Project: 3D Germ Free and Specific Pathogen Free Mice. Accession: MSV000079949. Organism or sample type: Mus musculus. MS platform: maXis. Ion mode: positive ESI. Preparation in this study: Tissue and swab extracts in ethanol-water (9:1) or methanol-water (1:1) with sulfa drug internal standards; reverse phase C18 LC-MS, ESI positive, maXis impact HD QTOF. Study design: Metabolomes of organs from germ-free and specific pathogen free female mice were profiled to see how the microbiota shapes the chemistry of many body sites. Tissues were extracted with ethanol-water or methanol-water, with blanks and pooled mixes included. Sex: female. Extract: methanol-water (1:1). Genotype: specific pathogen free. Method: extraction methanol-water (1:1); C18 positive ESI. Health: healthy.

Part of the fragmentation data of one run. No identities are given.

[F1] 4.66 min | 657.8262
m/z         intensidad
=======================
87.110      213
102.061     359
128.113     210
172.065     338
186.095     193
190.089     326
192.128     222
197.128     350
256.167     282
259.093     691
288.086     255
301.102     732
302.101     231
305.105     442
328.188     362
377.200     199
382.698     228
402.169     258
415.225     205
420.744     210
430.150     999
431.143     246
450.153     196
453.775     199
468.316     406
484.320     234
505.224     193
508.280     210
518.262     216
535.277     193
543.232     741
544.230     412
563.783     225
613.320     270
614.271     471
631.357     231

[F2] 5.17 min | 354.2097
m/z         intensidad
=======================
86.108      86
106.145     65
115.960     50
129.073     47
133.078     67
136.937     57
157.016     47
159.088     83
161.105     57
177.130     76
178.216     99
184.128     91
191.145     57
192.897     78
202.132     65
205.133     91
209.040     72
212.915     38
213.063     45
216.767     66
216.799     46
217.160     232
218.174     50
225.167     65
228.929     34
233.191     999
233.915     37
234.194     333
251.061     43
254.135     58
256.861     67
273.135     53
279.074     43
282.919     105
316.772     35

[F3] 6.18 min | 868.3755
m/z         intensidad
=======================
126.033     37
137.014     40
244.154     33
257.100     49
288.334     36
304.302     40
313.219     33
344.799     42
371.327     33
437.187     102
438.198     56
443.242     46
450.486     36
453.017     33
453.164     999
454.170     190
455.170     144
455.801     34
455.911     41
456.204     32
456.809     40
457.236     39
484.170     32
547.156     39
558.729     38
566.126     36
583.790     49
598.127     36
607.679     33
641.960     34
727.136     41
767.161     42
773.743     36
787.466     45
792.153     43
866.560     37

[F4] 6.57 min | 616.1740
m/z         intensidad
=======================
224.020     86
227.080     96
253.115     108
255.102     96
266.815     96
269.025     104
292.926     92
301.179     82
302.178     96
315.157     102
318.852     102
319.019     96
322.862     188
375.329     82
376.220     84
389.184     92
406.846     73
478.345     79
509.199     82
509.293     110
511.179     100
516.130     86
527.212     251
528.216     133
533.695     88
555.160     80
556.177     167
557.167     357
557.227     86
558.170     86
559.162     92
566.297     133
567.253     88
607.733     80
614.181     147
616.178     999

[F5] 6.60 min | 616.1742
m/z         intensidad
=======================
140.076     166
168.148     145
177.048     148
214.001     122
221.167     127
235.163     114
257.017     158
281.050     135
301.191     168
303.121     153
311.119     137
321.241     129
335.130     124
337.120     137
339.200     111
341.206     129
352.083     140
353.165     127
359.160     119
367.187     122
370.145     155
410.286     119
413.260     132
463.536     160
463.874     122
469.172     124
498.215     135
518.155     135
519.162     238
520.164     173
535.299     137
555.159     127
557.166     662
558.162     303
591.374     202
616.175     999

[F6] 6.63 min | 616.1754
m/z         intensidad
=======================
217.106     63
221.122     100
236.980     64
272.987     89
274.905     63
286.996     78
291.156     83
296.876     70
309.216     76
321.085     69
335.247     86
344.076     70
351.225     67
355.170     91
355.237     72
381.097     95
391.076     64
398.664     69
418.195     69
418.243     66
425.097     78
437.201     86
462.334     82
484.144     73
520.157     72
525.274     66
543.141     72
555.163     188
557.162     432
557.222     83
558.166     130
558.174     134
575.529     67
597.106     78
614.190     177
616.174     999

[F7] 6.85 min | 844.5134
m/z         intensidad
=======================
104.108     161
109.110     202
117.104     272
190.138     171
203.176     161
322.987     145
324.171     126
343.192     136
357.159     130
391.797     133
431.986     161
433.293     133
459.242     345
477.351     168
488.547     158
488.709     136
496.332     225
496.377     136
499.979     152
513.114     133
515.720     158
518.320     999
518.401     164
519.170     130
519.319     364
520.316     152
520.979     149
534.293     145
545.327     136
569.210     139
621.315     130
661.335     145
682.149     183
693.027     187
742.440     158
768.413     136

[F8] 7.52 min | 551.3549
m/z         intensidad
=======================
53.965      102
149.145     104
157.088     85
166.180     96
170.100     98
171.066     102
171.941     100
184.077     659
184.107     128
185.077     127
186.092     79
199.092     130
256.126     89
272.207     100
273.182     79
274.108     79
275.195     98
277.212     91
288.203     94
301.143     179
301.197     128
307.223     115
311.155     140
319.247     85
335.215     98
340.252     89
357.238     110
367.321     117
368.327     187
373.169     127
387.133     91
440.310     111
519.320     81
531.357     104
532.402     142
551.354     999

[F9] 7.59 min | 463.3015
m/z         intensidad
=======================
47.901      75
80.951      88
81.078      164
94.011      103
98.039      88
112.057     119
124.044     73
131.009     82
139.074     81
142.031     94
147.008     105
164.934     102
184.112     65
186.087     82
190.964     71
191.068     73
207.008     88
232.104     90
235.090     67
245.984     88
255.051     100
266.173     67
285.184     68
329.196     67
337.172     97
339.036     94
340.186     94
385.292     102
405.168     71
405.264     64
407.003     84
417.240     65
420.226     75
437.190     76
444.218     65
463.298     999

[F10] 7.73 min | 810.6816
m/z         intensidad
=======================
104.105     70
152.867     56
166.072     73
184.076     999
185.078     111
247.245     55
249.064     55
253.280     56
264.271     308
265.270     62
269.155     69
282.280     58
315.154     53
319.264     60
320.932     56
323.161     53
342.897     54
347.206     56
351.232     53
425.790     65
492.949     65
532.855     56
569.332     65
590.229     54
600.599     58
612.594     60
613.606     117
627.520     73
630.619     103
631.620     116
673.498     59
714.301     64
771.514     73
792.668     136
793.665     123
793.713     74

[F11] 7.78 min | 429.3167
m/z         intensidad
=======================
121.109     69
123.118     69
135.120     66
151.115     87
158.094     104
158.968     56
181.083     84
209.018     72
216.124     104
218.106     54
228.007     99
233.110     104
234.892     91
241.019     87
249.184     79
253.264     63
254.141     69
265.072     59
289.173     64
293.134     64
293.236     63
314.139     82
324.320     137
325.335     127
331.220     76
340.263     61
345.243     82
369.679     71
371.164     76
371.194     153
385.117     59
392.167     86
394.193     74
427.133     76
427.231     64
429.319     999

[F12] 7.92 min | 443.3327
m/z         intensidad
=======================
111.075     111
144.057     92
164.929     122
172.102     103
173.115     49
174.103     98
184.074     111
185.101     103
191.016     113
192.155     122
200.870     66
205.093     124
227.175     116
242.170     98
254.277     66
260.095     86
279.057     118
295.087     94
323.233     90
337.197     113
347.213     71
376.181     116
398.255     98
441.197     71
443.332     999

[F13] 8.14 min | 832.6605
m/z         intensidad
=======================
93.075      35
95.091      36
105.072     36
117.078     70
118.078     42
133.101     57
135.122     39
155.018     40
184.077     73
185.079     34
185.130     39
220.880     30
224.037     34
239.995     36
341.307     134
359.190     53
368.261     31
374.355     31
385.277     59
398.267     77
421.261     38
570.271     33
593.232     30
651.533     999
651.614     61
652.542     143
761.802     31
771.472     32
772.469     31
832.655     169

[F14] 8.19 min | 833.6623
m/z         intensidad
=======================
77.047      31
99.949      31
105.075     33
117.076     56
130.078     30
133.071     64
143.090     30
147.122     30
151.154     35
168.015     37
173.136     41
177.106     44
179.985     32
181.104     34
184.075     240
202.166     30
241.191     31
267.272     47
281.067     33
299.058     32
341.305     75
354.298     82
385.270     60
389.294     34
398.274     76
421.272     54
461.322     34
508.320     41
555.849     30
651.535     999
652.535     349
652.640     33
653.548     53
830.577     32
833.669     74

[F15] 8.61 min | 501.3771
m/z         intensidad
=======================
107.028     70
127.067     97
164.937     94
179.080     61
181.168     83
184.890     79
190.034     82
190.127     56
192.941     61
194.117     59
204.081     48
221.217     41
230.140     45
232.104     59
241.154     50
255.233     81
266.160     55
266.280     48
319.265     115
321.243     42
392.915     86
399.237     70
404.217     57
405.033     56
413.114     49
432.652     49
457.270     72
458.926     56
459.216     60
467.190     46
471.329     57
472.460     45
485.388     79
498.869     49
499.304     57
501.375     999

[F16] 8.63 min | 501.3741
m/z         intensidad
=======================
97.067      79
122.071     47
124.091     58
125.069     66
138.093     93
153.098     101
157.136     101
169.088     88
194.080     80
199.097     71
210.203     49
244.090     72
258.070     96
265.201     57
271.155     66
283.267     50
285.839     68
287.195     123
295.186     105
319.268     107
331.263     96
351.356     69
363.221     63
367.192     87
373.222     66
414.326     99
442.222     46
442.280     46
443.330     94
450.191     105
457.267     82
459.314     71
463.738     75
473.255     77
481.289     54
501.376     999

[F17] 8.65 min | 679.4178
m/z         intensidad
=======================
101.043     37
111.077     37
154.098     35
158.972     28
163.112     32
164.936     37
167.040     47
178.126     33
208.110     32
212.243     41
219.103     30
219.180     35
248.200     32
267.129     74
268.127     45
281.704     34
301.173     30
313.174     32
323.182     54
324.186     71
325.198     30
349.187     36
349.217     28
350.280     32
371.121     37
375.291     38
380.261     34
417.176     37
420.173     30
442.105     31
472.230     34
473.243     31
545.308     30
621.413     32
642.752     40
679.417     999

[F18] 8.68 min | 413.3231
m/z         intensidad
=======================
81.075      66
105.069     57
135.124     88
139.116     67
141.073     59
145.063     76
164.124     51
164.934     56
166.101     79
172.068     61
184.015     55
187.146     60
205.136     55
214.179     54
215.180     53
223.164     71
224.892     66
230.251     68
247.055     67
263.240     68
273.260     59
283.117     60
292.246     76
295.022     64
296.126     59
322.112     54
323.387     82
349.306     59
355.182     57
357.140     57
363.320     64
367.240     49
372.163     49
373.149     51
411.233     65
413.324     999

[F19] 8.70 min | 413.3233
m/z         intensidad
=======================
83.889      94
95.088      75
96.106      68
98.106      62
101.085     103
112.123     81
124.122     98
125.096     80
129.152     62
135.085     121
137.102     89
153.053     80
153.073     83
154.980     72
160.969     63
172.068     75
175.899     68
179.170     60
218.130     83
223.209     101
227.107     69
238.922     66
247.136     60
249.109     69
265.107     71
267.235     63
272.735     63
287.188     86
310.317     60
320.310     85
328.090     66
333.303     87
351.952     80
364.233     81
406.790     65
413.323     999

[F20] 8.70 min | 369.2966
m/z         intensidad
=======================
50.000      134
95.091      144
99.045      125
106.090     153
107.087     268
109.108     144
114.099     151
125.098     168
135.048     120
135.120     98
149.103     115
149.140     129
151.144     144
163.208     139
164.929     137
179.181     91
188.980     105
195.137     110
205.159     105
213.121     163
249.215     96
261.254     127
268.267     189
268.311     134
269.899     127
287.134     132
303.191     120
324.329     170
325.326     89
327.233     175
328.238     108
330.334     149
335.291     122
338.341     105
367.145     86
369.296     999

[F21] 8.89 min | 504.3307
m/z         intensidad
=======================
79.063      131
107.052     133
122.069     131
130.082     160
135.076     140
163.118     156
181.118     140
196.130     126
208.136     135
209.115     153
210.140     133
216.099     131
218.117     147
236.130     363
254.135     235
276.124     167
282.091     124
304.109     129
307.160     142
330.161     135
332.183     133
332.219     153
333.187     133
336.162     133
392.209     178
393.223     133
394.213     124
444.126     147
444.306     340
445.317     194
459.169     135
462.357     124
501.292     180
501.532     129
502.310     135
504.326     999

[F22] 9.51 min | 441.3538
m/z         intensidad
=======================
83.093      117
95.090      125
96.096      111
107.089     113
110.038     92
119.093     119
123.121     138
135.085     125
148.167     95
162.138     95
179.103     72
179.146     90
180.145     111
183.094     68
203.091     74
215.061     78
229.145     105
239.152     111
255.118     92
257.064     70
260.168     140
265.214     117
266.079     105
307.302     92
335.258     68
341.195     74
357.230     107
357.357     80
387.358     76
407.367     72
418.105     78
425.433     82
438.405     113
438.504     84
439.227     127
441.352     999

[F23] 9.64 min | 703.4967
m/z         intensidad
=======================
98.112      54
108.073     64
117.094     55
121.080     54
122.898     45
125.001     76
133.092     41
135.046     54
177.116     55
183.022     49
184.076     999
184.131     42
185.075     46
188.101     50
189.106     47
191.109     40
224.210     43
234.225     41
237.109     43
274.994     41
292.304     40
313.276     68
334.203     53
339.285     48
384.216     52
407.199     48
427.366     51
429.103     41
451.816     41
467.189     43
473.302     54
530.312     43
537.454     58
602.037     41
645.597     43
703.488     128

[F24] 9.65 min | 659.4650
m/z         intensidad
=======================
95.088      119
117.059     104
121.104     104
133.069     113
133.092     100
137.084     108
142.133     93
142.952     158
143.082     104
144.078     113
145.058     145
148.066     134
155.131     106
165.115     126
177.119     111
195.100     97
197.124     98
233.004     98
244.129     98
265.068     100
267.098     128
313.305     184
359.193     98
360.317     95
386.232     121
391.178     102
437.344     98
443.300     102
469.323     95
471.219     97
495.260     104
542.377     143
559.410     95
575.639     97
657.364     136
659.473     999

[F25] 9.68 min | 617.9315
m/z         intensidad
=======================
115.078     137
144.083     119
175.099     109
177.111     119
188.110     127
221.137     105
231.837     141
238.212     99
251.120     145
257.221     119
260.951     97
265.100     99
293.214     117
293.249     97
298.312     103
309.180     125
318.252     103
341.360     109
358.662     95
361.182     109
363.300     151
376.169     117
377.230     97
379.248     101
386.373     105
389.305     97
414.322     119
416.311     97
421.144     111
441.315     163
499.338     97
537.389     161
561.279     125
561.520     99
614.327     111
615.445     999

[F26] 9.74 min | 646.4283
m/z         intensidad
=======================
69.999      80
86.101      69
121.104     69
133.115     68
176.150     92
177.140     76
190.182     69
207.136     104
217.147     84
225.991     73
234.148     143
235.139     69
259.090     81
278.137     93
280.154     266
281.162     105
294.299     76
317.289     69
322.166     68
349.154     74
362.160     137
365.217     73
375.240     68
447.353     69
472.251     70
474.287     170
475.275     90
510.883     75
534.302     188
535.310     121
584.399     95
586.408     238
587.413     195
596.379     68
644.419     173
646.430     999

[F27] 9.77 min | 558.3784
m/z         intensidad
=======================
133.069     263
137.105     214
151.076     217
153.097     326
179.072     224
181.124     456
195.096     252
199.128     315
209.146     207
216.105     228
222.049     224
232.137     228
234.117     207
235.094     231
236.131     999
237.136     333
255.138     221
276.119     333
305.169     242
318.134     319
334.123     277
336.141     207
370.231     214
371.164     207
386.226     221
388.237     214
446.256     217
448.265     592
448.307     393
477.364     221
484.211     210
500.362     263
500.430     284
510.381     231
515.409     210
558.373     971

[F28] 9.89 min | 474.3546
m/z         intensidad
=======================
81.871      56
97.106      72
100.995     58
105.075     85
119.102     64
133.090     64
137.137     81
153.009     68
153.055     58
155.069     78
171.069     302
185.079     71
193.099     68
197.083     63
205.190     73
218.065     76
223.200     71
233.186     58
237.112     73
250.095     103
251.039     69
265.117     62
269.175     76
279.234     62
305.170     77
362.229     249
363.224     110
365.202     92
404.205     68
413.287     58
419.314     96
429.364     141
471.321     69
471.363     68
472.347     80
474.354     999

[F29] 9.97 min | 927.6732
m/z         intensidad
=======================
101.103     84
115.080     98
137.137     84
159.140     82
196.118     53
213.153     114
242.288     64
283.997     61
305.990     128
395.156     99
414.268     64
462.335     61
474.228     73
483.013     70
519.392     56
527.765     73
536.934     56
537.035     107
537.288     75
537.394     999
537.528     93
538.398     561
538.468     53
538.528     56
539.386     142
539.507     66
541.716     79
545.377     90
577.949     66
629.551     66
754.529     63
764.812     67
813.512     53
817.610     73
922.995     58
925.597     72

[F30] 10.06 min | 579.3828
m/z         intensidad
=======================
87.051      126
93.050      126
95.101      146
111.047     112
117.091     137
125.091     121
135.082     128
135.124     123
153.186     146
211.095     112
229.073     117
240.990     104
254.277     106
263.204     112
266.289     123
277.134     130
281.170     392
287.171     115
295.155     108
299.212     123
324.313     121
389.289     115
433.850     121
438.241     115
467.259     117
468.263     130
477.809     108
515.457     115
523.321     141
550.690     128
577.123     108
577.287     141
577.367     322
577.471     128
577.882     123
579.383     999
